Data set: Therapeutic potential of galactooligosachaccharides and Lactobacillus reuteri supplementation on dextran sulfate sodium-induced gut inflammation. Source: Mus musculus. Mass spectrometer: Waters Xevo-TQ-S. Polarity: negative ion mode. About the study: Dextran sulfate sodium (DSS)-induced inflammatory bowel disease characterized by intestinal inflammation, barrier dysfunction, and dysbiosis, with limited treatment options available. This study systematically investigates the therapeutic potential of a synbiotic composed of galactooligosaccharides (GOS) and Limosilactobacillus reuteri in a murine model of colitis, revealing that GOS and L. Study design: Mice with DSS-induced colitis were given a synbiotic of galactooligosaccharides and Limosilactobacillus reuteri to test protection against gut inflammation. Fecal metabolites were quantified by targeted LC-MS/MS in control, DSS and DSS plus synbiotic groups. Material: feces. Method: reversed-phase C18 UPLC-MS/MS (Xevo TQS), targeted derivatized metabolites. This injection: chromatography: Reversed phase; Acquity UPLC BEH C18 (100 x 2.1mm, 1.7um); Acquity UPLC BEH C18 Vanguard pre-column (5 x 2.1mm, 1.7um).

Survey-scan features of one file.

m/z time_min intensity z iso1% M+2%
211.000 3.74 6.4e3 - - -
208.000 3.82 9.4e4 - - -
265.020 3.85 2.9e5 - - -
208.000 3.91 4.0e4 - - -
208.000 3.95 4.4e4 - - -
265.020 4.04 5.2e5 - - -
208.000 4.11 4.0e4 - - -
265.020 4.21 5.6e6 - - -
211.000 4.28 1.3e6 - - -
208.000 4.30 4.4e7 - - -
265.020 4.43 4.4e4 - - -
211.000 4.59 4.9e3 - - -
208.000 4.60 8.1e4 - - -
265.020 4.61 2.2e4 - - -
